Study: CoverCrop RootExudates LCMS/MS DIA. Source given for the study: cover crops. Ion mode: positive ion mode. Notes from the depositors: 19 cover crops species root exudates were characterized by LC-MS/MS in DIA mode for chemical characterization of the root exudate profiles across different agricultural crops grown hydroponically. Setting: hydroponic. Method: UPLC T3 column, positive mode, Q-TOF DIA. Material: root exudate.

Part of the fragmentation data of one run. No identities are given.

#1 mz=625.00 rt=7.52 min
strong (>30%): 135.080 252.175 254.190 256.206 266.190 268.206 280.205 286.253 298.253 300.268 328.152 439.356
medium (5-30%): 107.050 228.084 270.222 282.222 284.237 421.346 435.271 440.360 503.317 597.375

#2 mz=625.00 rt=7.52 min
strong (>30%): 135.081 252.174 254.190 256.206 266.190 268.206 286.253 298.253 300.268 328.152 435.271 439.356
medium (5-30%): 107.049 270.221 272.238 280.206 282.221 284.238 296.237 371.240 421.347 503.318

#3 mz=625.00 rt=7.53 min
strong (>30%): 135.081 252.175 254.190 256.206 266.191 268.206 270.221 280.207 284.238 286.253 298.253 300.269 328.152 435.272 439.357
medium (5-30%): 107.050 185.121 236.144 272.237 282.222 312.269 503.318

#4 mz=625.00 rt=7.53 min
strong (>30%): 135.080 252.175 254.190 256.206 266.190 268.206 270.222 280.206 282.222 284.237 286.253 298.253 300.269 328.152 435.271 503.318
medium (5-30%): 185.120 236.143 272.237 312.269 436.275 439.356

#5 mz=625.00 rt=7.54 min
strong (>30%): 135.080 254.191 256.206 266.190 268.206 270.221 280.206 282.222 284.236 286.253 298.253 300.268 435.271 503.318
medium (5-30%): 185.120 236.143 252.175 272.237 288.268 312.268 328.151 391.245

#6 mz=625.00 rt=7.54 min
strong (>30%): 135.081 236.144 254.190 256.206 266.191 268.206 270.222 280.205 282.221 284.237 286.253 298.253 300.268 312.268 435.271 503.317
medium (5-30%): 185.121 240.195 252.175 272.237 288.268 391.246

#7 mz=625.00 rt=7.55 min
strong (>30%): 236.144 240.195 256.206 266.191 268.206 270.222 280.206 282.222 284.237 286.253 288.268 298.253 300.268 312.268 435.271 503.318
medium (5-30%): 201.047 252.174 254.190 262.161 272.237 279.094

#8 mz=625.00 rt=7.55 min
strong (>30%): 236.144 256.206 266.190 268.206 270.222 280.206 282.222 284.237 286.253 288.268 298.253 300.269 312.269
medium (5-30%): 91.054 201.047 240.195 254.191 262.161 272.238 296.238 435.271 503.318

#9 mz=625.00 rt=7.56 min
strong (>30%): 236.144 256.206 266.190 268.206 270.221 280.206 282.222 284.237 286.253 288.268 298.253 300.268 312.269
medium (5-30%): 201.046 252.175 254.191 262.162 272.238 296.237 301.271 465.281 503.318

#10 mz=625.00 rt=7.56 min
strong (>30%): 236.144 256.206 266.190 268.206 270.221 272.237 280.206 282.221 284.237 286.252 288.268 298.253 300.269 312.269
medium (5-30%): 201.047 252.175 254.190 262.161 279.094 296.237 465.281 503.318

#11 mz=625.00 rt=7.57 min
strong (>30%): 236.144 252.175 254.190 256.206 262.165 266.190 268.206 270.222 280.206 282.222 284.237 286.253 288.268 298.253 300.269 312.268
medium (5-30%): 201.047 221.120 272.238 279.093 296.237 465.282

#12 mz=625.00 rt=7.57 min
strong (>30%): 84.960 236.144 252.176 268.206 270.222 280.207 282.222 284.238 286.254 288.269 298.254 300.269
medium (5-30%): 81.070 91.054 95.086 221.120 237.148 254.190 256.207 266.191 312.269 435.273

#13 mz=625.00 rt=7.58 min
strong (>30%): 236.144 268.206 286.253 298.254 300.269
medium (5-30%): 201.047 221.119 237.148 252.175 254.190 256.206 266.190 270.222 280.206 282.222 284.238 288.268 296.237 312.268 316.284 349.198 435.272

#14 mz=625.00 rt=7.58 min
strong (>30%): 236.144 268.206 298.255 300.268
medium (5-30%): 91.054 201.047 221.119 237.148 252.175 254.190 256.206 266.191 270.222 280.206 282.222 284.237 286.253 288.268 312.269 316.285 349.198 435.271

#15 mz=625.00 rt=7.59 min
strong (>30%): 236.143 268.206 298.254 300.268 312.269
medium (5-30%): 221.120 237.148 250.159 252.175 254.190 256.206 266.191 270.221 280.206 282.222 284.237 286.253 288.269 296.238 316.284 349.199 435.271

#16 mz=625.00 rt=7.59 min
strong (>30%): 236.144 268.206 300.268 312.269
medium (5-30%): 119.086 221.120 237.147 250.159 252.175 254.190 256.206 266.191 270.221 280.206 282.222 284.237 286.253 288.269 298.254 302.284 349.198 435.272

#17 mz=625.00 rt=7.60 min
strong (>30%): 236.144 256.206 268.206 300.268 312.268
medium (5-30%): 119.086 221.120 237.147 250.159 252.174 254.190 266.190 270.221 280.206 282.222 284.238 286.253 288.268 298.253 302.283 384.177 437.193

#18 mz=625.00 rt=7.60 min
strong (>30%): 236.144 256.206 268.207 286.253 298.254 300.268 312.269
medium (5-30%): 221.120 237.147 250.159 252.175 254.190 266.190 270.221 280.206 282.222 284.238 288.268 302.284 384.178 437.193 439.357

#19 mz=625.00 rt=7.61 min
strong (>30%): 236.143 250.159 254.191 256.206 266.190 268.206 280.206 284.237 286.253 298.253 300.269 312.268 439.356
medium (5-30%): 145.101 221.120 252.175 270.222 272.238 282.222 288.268 437.193 479.297

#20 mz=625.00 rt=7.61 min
strong (>30%): 145.101 236.143 250.159 254.190 256.206 266.190 268.206 280.206 284.238 286.253 298.253 300.269 312.269 439.357 479.297
medium (5-30%): 119.086 221.120 252.175 270.221 272.237 282.222 421.346

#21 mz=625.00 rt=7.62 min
strong (>30%): 236.143 256.206 266.190 268.206 286.253 298.253 300.269 312.268 421.346 439.357 440.360 479.297
medium (5-30%): 145.101 250.160 252.175 254.190 280.206 282.222 284.237 335.219 425.377 597.375

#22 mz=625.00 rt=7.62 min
strong (>30%): 268.206 421.346 439.357 440.360
medium (5-30%): 145.101 254.190 256.206 266.190 280.206 282.222 284.237 286.253 298.253 300.268 312.268 335.219 407.367 425.377 446.288 479.297 597.377 615.387

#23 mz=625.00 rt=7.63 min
strong (>30%): 421.346 439.357 440.360 597.377
medium (5-30%): 254.190 256.206 266.190 268.206 286.253 298.253 300.268 312.268 331.263 335.219 407.366 422.349 428.277 446.288 479.297 598.381 611.304 615.388

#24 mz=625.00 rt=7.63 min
strong (>30%): 421.346 439.357 440.360 597.378
medium (5-30%): 254.191 256.206 266.191 268.206 286.253 298.253 300.269 312.269 331.263 335.219 422.350 428.277 446.287 457.367 490.232 598.381 611.304 615.388

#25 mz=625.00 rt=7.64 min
strong (>30%): 421.346 439.357 440.360 597.377
medium (5-30%): 254.190 256.206 266.191 268.206 298.253 300.269 312.268 331.263 335.219 422.350 428.276 446.287 457.367 485.325 598.381 611.304 612.306 615.388

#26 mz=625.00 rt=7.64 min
strong (>30%): 421.346 439.357 440.360 597.378
medium (5-30%): 254.190 256.207 266.191 268.206 298.253 300.268 312.269 331.263 422.349 428.277 446.287 457.367 485.326 490.231 598.381 611.303 612.306 615.389

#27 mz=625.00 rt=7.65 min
strong (>30%): 266.190 421.345 439.356 440.359 485.326 597.377 611.303
medium (5-30%): 254.190 256.206 267.193 268.205 280.206 298.253 300.268 312.269 331.263 422.349 428.277 446.287 598.380 612.307 615.388

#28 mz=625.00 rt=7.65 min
strong (>30%): 266.190 300.269 421.345 439.356 440.360 485.326 597.378 611.303
medium (5-30%): 136.076 251.248 254.191 256.206 267.194 268.206 280.206 282.222 286.253 298.253 312.268 486.329 567.329 615.388

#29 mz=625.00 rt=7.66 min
strong (>30%): 266.191 268.206 300.268 439.355 485.326
medium (5-30%): 136.076 222.128 251.248 252.175 267.194 280.206 282.221 286.253 298.253 312.269 401.286 421.346 440.359 486.329 567.329 597.376 611.303

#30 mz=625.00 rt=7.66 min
strong (>30%): 266.190 268.206 300.269 439.355 485.326
medium (5-30%): 136.076 222.128 250.159 251.249 252.175 267.194 276.195 280.206 282.222 284.237 286.253 295.167 298.253 312.268 335.219 401.287 611.304

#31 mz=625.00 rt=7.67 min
strong (>30%): 222.128 266.190 268.206 280.206 300.268
medium (5-30%): 136.076 250.159 252.176 267.193 269.210 282.222 284.237 286.252 288.268 295.168 298.253 312.268 314.284 335.219 401.287 435.271 485.325

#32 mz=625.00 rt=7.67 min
strong (>30%): 222.128 250.159 266.190 268.206 280.206 298.253 300.268 314.284
medium (5-30%): 252.175 254.190 256.206 267.194 269.210 282.222 284.237 286.252 288.268 312.268 335.219 435.271 479.297 536.319

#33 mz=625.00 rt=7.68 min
strong (>30%): 222.128 250.159 266.190 268.206 280.206 298.253 300.268 314.284
medium (5-30%): 252.176 254.190 267.193 269.209 270.221 282.221 284.237 286.253 288.268 296.237 312.269 335.219 435.271 479.298

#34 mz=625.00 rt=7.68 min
strong (>30%): 222.128 250.159 266.191 268.206 280.206 298.253 300.269 314.284
medium (5-30%): 252.175 254.191 267.193 269.210 270.221 282.222 284.238 286.253 288.269 296.237 312.269 335.220 435.272 479.297

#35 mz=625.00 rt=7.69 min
strong (>30%): 222.128 250.159 266.191 268.206 298.253 300.269 312.269 314.284 329.136
medium (5-30%): 252.174 254.190 269.209 270.221 280.206 282.222 284.237 286.252 288.268 296.237 372.243 399.199 523.323

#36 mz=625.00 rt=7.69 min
strong (>30%): 222.128 266.190 268.206 280.207 298.253 300.268 312.268 314.284 329.136 372.243
medium (5-30%): 105.033 250.159 252.175 254.190 269.209 270.221 282.222 284.237 286.253 288.268 399.199 523.322

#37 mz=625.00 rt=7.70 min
strong (>30%): 266.190 268.206 300.268 329.136 372.243
medium (5-30%): 105.034 222.128 250.159 252.175 254.190 280.206 282.221 284.237 286.253 288.268 298.253 312.268 314.283 330.139 399.198 435.269 523.323

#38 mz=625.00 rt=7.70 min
strong (>30%): 329.136
medium (5-30%): 77.039 105.034 141.070 222.128 250.160 252.175 254.190 256.206 266.191 268.206 280.206 282.222 284.237 286.252 298.253 300.268 312.269 330.140 372.243 373.246 399.199

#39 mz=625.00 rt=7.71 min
strong (>30%): 329.136
medium (5-30%): 77.039 105.034 141.070 154.077 222.128 227.064 256.206 266.190 268.206 280.206 284.237 286.253 298.253 300.269 312.268 330.140 372.243 399.199
weak (<5%): 128.062 169.101 254.190

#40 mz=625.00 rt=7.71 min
strong (>30%): 329.136
medium (5-30%): 77.039 105.034 128.062 141.070 154.077 169.101 222.127 227.064 256.206 266.190 268.206 280.206 298.253 300.269 312.269 314.284 330.140 372.243 399.199
weak (<5%): 284.237 286.253

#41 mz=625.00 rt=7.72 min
strong (>30%): 329.136
medium (5-30%): 77.038 105.034 128.062 141.070 154.077 169.101 222.128 227.064 256.206 266.190 268.205 286.253 300.268 312.268 314.284 323.146 330.139 372.243 399.199 479.297
weak (<5%): 298.253

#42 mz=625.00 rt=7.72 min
strong (>30%): 329.136
medium (5-30%): 77.039 105.034 128.062 141.070 153.069 154.077 169.101 222.127 227.064 256.206 266.190 268.206 286.253 298.253 300.268 312.268 314.284 323.147 330.139 399.199 479.297

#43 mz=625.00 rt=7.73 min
strong (>30%): 329.136
medium (5-30%): 77.039 105.034 128.062 141.070 153.069 154.076 169.101 227.064 256.206 266.191 268.206 280.206 284.237 298.253 300.268 312.268 314.284 323.146 330.139 399.199 479.298

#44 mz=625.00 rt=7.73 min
strong (>30%): 329.136 399.199
medium (5-30%): 77.039 105.034 128.062 141.070 154.077 169.101 227.064 254.191 266.190 268.206 280.206 282.222 284.237 298.253 300.269 312.268 314.284 323.147 330.139 400.203

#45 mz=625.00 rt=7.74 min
strong (>30%): 329.136 399.199
medium (5-30%): 77.039 105.034 141.070 227.064 236.143 254.190 266.190 268.206 280.206 282.222 284.236 286.253 298.253 300.268 312.269 314.284 323.147 330.140 400.202 445.313

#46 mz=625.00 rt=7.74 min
strong (>30%): 329.136 399.199
medium (5-30%): 105.034 141.070 236.143 254.190 256.206 266.190 268.206 280.206 282.222 284.237 286.253 298.253 300.268 312.268 314.284 323.147 330.139 400.202 435.266 445.312

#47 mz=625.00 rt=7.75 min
strong (>30%): 329.136 399.198
medium (5-30%): 105.034 236.144 254.190 266.190 268.206 280.206 282.222 284.237 286.252 288.269 298.253 300.269 312.268 314.283 323.146 330.140 400.202 435.265 445.312 536.319

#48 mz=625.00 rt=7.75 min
strong (>30%): 399.198
medium (5-30%): 105.034 236.143 254.191 256.207 266.190 268.206 280.206 282.221 284.237 286.253 288.269 298.252 300.269 312.269 314.283 329.135 400.202 435.264 445.312 479.299 536.318

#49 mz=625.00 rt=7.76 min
strong (>30%): 300.268 399.198
medium (5-30%): 201.047 236.143 254.191 256.206 266.190 268.206 280.206 282.221 284.237 286.253 288.268 298.252 302.294 312.268 314.284 329.136 400.202 435.266 445.311 536.318

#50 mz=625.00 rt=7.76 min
strong (>30%): 268.206 300.269 312.269 399.199
medium (5-30%): 219.174 236.143 254.191 256.206 262.160 266.190 280.206 282.222 284.237 286.253 288.268 298.253 302.302 314.284 335.219 400.203 435.269 536.318

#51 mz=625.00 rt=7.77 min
strong (>30%): 266.190 268.205 280.205 298.253 300.268 302.303 312.268 399.198
medium (5-30%): 201.046 219.174 236.143 254.191 272.238 282.222 284.236 286.253 288.268 303.307 314.283 400.203 435.269 536.319

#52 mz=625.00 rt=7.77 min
strong (>30%): 266.191 268.206 300.269 302.305 312.269 399.200
medium (5-30%): 84.960 91.055 219.175 236.144 254.191 272.239 280.206 282.222 284.238 286.254 288.269 298.254 303.309 313.142 314.284 435.271

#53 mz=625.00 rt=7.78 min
strong (>30%): 266.190 268.205 300.268 302.304 312.268 399.198
medium (5-30%): 219.174 236.144 250.159 254.190 256.205 272.237 280.206 282.220 284.237 286.253 288.268 298.252 303.308 313.141 314.283 435.271

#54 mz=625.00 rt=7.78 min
strong (>30%): 266.190 268.206 280.206 300.268 302.305 312.268
medium (5-30%): 236.143 250.159 254.190 256.205 272.237 282.222 284.237 286.253 288.269 298.253 303.307 314.284 329.135 399.199 435.271 439.357

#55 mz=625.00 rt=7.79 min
strong (>30%): 254.190 266.190 268.206 280.206 284.237 286.253 298.253 300.268 302.304 312.268 329.136 399.199 439.355
medium (5-30%): 236.144 250.159 252.174 256.206 272.237 282.222 288.268 314.284 435.272

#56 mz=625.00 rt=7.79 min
strong (>30%): 250.159 254.190 266.190 268.206 280.206 284.237 286.253 298.253 300.268 302.304 312.268 329.136 439.356
medium (5-30%): 236.143 252.175 256.206 272.238 282.222 288.268 314.284 399.199 421.345

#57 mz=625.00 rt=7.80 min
strong (>30%): 268.206 300.269 312.269 329.136
medium (5-30%): 105.034 155.085 250.158 254.191 256.206 258.280 266.190 280.206 282.221 284.237 286.253 288.268 298.253 302.303 314.283 330.140 399.199 439.356

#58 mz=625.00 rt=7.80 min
strong (>30%): 258.280 268.207 300.269 312.269 329.136
medium (5-30%): 105.034 129.069 155.085 221.120 250.159 254.190 256.206 266.190 280.207 282.221 284.237 286.253 288.269 298.254 330.140 399.199 439.357

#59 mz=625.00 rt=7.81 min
strong (>30%): 258.280 268.206 300.269 329.136
medium (5-30%): 105.034 129.070 155.085 221.119 250.159 254.191 256.206 266.190 280.207 282.222 284.237 286.253 298.253 312.269 327.143 330.139 399.199 439.357

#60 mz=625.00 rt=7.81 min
strong (>30%): 268.206 300.268 329.136
medium (5-30%): 105.034 129.069 155.085 221.120 250.159 254.190 256.206 258.280 266.190 280.207 284.237 286.254 298.253 312.268 314.284 330.140 399.199 423.361 489.338
